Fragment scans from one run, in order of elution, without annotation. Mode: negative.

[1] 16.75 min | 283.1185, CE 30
strong (>30%): 99.0447

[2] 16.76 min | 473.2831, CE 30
strong (>30%): 473.2818
medium (5-30%): 412.0143 99.0456 87.0088 59.0138

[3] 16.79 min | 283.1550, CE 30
strong (>30%): 283.1565 99.0451

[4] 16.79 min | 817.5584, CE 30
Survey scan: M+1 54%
strong (>30%): 281.2486

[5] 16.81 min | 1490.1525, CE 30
strong (>30%): 758.5689 730.5799 311.2948 295.2637 281.2487 267.2332
medium (5-30%): 1406.6498 1149.8652 1063.3737 793.0830 759.5767 731.5851 626.5076 283.2636 267.2669 230.9666
weak (<5%): 350.4159

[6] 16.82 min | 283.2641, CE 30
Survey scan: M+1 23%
strong (>30%): 283.2642
weak (<5%): 83.0499

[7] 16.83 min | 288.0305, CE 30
strong (>30%): 59.0138
medium (5-30%): 227.9732 203.9728

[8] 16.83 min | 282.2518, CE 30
strong (>30%): 282.2517
medium (5-30%): 132.9046 99.0458 91.9057 83.0503

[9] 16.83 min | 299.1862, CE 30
strong (>30%): 299.1900 224.1452 217.0024 197.8354 87.0085 59.0139
medium (5-30%): 267.2638 218.2753 218.2483 73.0298 63.0798 50.0366

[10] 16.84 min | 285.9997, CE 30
strong (>30%): 59.0139
medium (5-30%): 248.9486 225.9824 136.8637 77.8965 73.0896

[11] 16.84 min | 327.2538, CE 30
strong (>30%): 327.2566 59.0139
medium (5-30%): 309.7716 309.2426 248.7728 99.0449 97.0664 87.0087

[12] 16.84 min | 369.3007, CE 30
strong (>30%): 369.3050 99.0089 59.0140
medium (5-30%): 326.3187 307.1144

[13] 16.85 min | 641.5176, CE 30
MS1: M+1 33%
strong (>30%): 205.0164 94.9970

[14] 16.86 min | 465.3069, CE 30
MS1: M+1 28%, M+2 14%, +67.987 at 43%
strong (>30%): 405.2895 59.0138
medium (5-30%): 192.1144 61.9882

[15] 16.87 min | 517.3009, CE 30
strong (>30%): 59.0139
medium (5-30%): 123.3124 87.0087 60.1728 58.6861 56.4087

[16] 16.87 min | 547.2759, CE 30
strong (>30%): 346.5324 173.5750 112.9858 59.0136

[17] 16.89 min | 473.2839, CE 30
strong (>30%): 473.2819 59.0137
medium (5-30%): 272.1436 121.1166 87.0088

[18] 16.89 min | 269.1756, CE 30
strong (>30%): 269.1775 59.0141

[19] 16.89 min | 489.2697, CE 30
strong (>30%): 361.6907 347.3739 118.8821 102.1123 61.9882 59.0140

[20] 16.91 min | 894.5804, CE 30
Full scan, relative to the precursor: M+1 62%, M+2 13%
strong (>30%): 730.5781 281.2489
medium (5-30%): 811.4064 740.0039 731.5726 466.3399 185.2066
weak (<5%): 480.9814 263.2789 139.0957

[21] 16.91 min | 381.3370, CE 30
strong (>30%): 381.3356 217.0046
medium (5-30%): 292.0777 65.9078

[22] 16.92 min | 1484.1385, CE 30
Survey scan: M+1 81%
strong (>30%): 281.2485
medium (5-30%): 432.8857 312.9174

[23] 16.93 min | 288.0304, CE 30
strong (>30%): 59.0138
medium (5-30%): 227.9732 203.9733
weak (<5%): 185.9629

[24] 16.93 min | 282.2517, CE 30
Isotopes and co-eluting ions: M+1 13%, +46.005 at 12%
strong (>30%): 282.2513
medium (5-30%): 201.0258

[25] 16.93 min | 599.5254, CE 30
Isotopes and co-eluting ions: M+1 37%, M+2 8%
strong (>30%): 342.4702 162.1945 118.1454

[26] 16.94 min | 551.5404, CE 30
strong (>30%): 551.5397 430.4430 277.8585 61.9883

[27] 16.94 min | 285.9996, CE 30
strong (>30%): 241.7931 59.0139

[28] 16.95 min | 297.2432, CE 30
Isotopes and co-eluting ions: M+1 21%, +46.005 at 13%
strong (>30%): 297.2433
medium (5-30%): 59.0138

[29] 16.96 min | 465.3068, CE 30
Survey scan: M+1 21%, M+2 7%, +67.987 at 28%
strong (>30%): 405.2881 59.0139
medium (5-30%): 409.0599 390.9242 61.9882

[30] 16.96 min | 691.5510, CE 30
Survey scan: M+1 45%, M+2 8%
strong (>30%): 311.6309 271.0626 243.3151 213.5081 128.7445 100.9334 92.0338 80.1520

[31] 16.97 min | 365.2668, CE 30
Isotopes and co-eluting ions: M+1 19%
strong (>30%): 283.2638
medium (5-30%): 200.7806 99.9801

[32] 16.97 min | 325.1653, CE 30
strong (>30%): 325.1646 56.0715

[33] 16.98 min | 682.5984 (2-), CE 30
strong (>30%): 622.5778
medium (5-30%): 623.5818

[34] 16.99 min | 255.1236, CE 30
strong (>30%): 87.0090

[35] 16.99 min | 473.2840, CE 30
strong (>30%): 473.2819 59.0137
medium (5-30%): 143.8610 97.0665 87.0084

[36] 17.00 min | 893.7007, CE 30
strong (>30%): 809.1744 730.5740 295.2649 281.2499 146.8627 100.1026

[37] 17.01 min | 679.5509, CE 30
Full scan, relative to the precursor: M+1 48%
strong (>30%): 130.1853 127.9490 112.3579 100.9334 100.7389 94.7040

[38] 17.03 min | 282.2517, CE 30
strong (>30%): 282.2515
medium (5-30%): 83.0502 69.0898

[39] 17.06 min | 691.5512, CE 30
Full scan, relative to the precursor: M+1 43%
strong (>30%): 385.3260 176.3017 150.3726 80.9659 76.1685

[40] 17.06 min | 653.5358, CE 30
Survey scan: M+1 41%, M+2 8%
strong (>30%): 237.2747 200.1198 158.9745 100.9334

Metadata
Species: Caenorhabditis elegans
Mass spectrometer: Thermo Orbitrap ID-X Tribrid
Preparation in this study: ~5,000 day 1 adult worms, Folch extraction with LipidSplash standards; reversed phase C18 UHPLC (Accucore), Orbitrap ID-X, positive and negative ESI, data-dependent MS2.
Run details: genotype: osm-8(dr170) mutant; method: negative mode lipidomics, C18; time: day 1 adult; medium: NGM plates with OP50, 51 mM NaCl; material: whole worms (day 1 adults)
Project: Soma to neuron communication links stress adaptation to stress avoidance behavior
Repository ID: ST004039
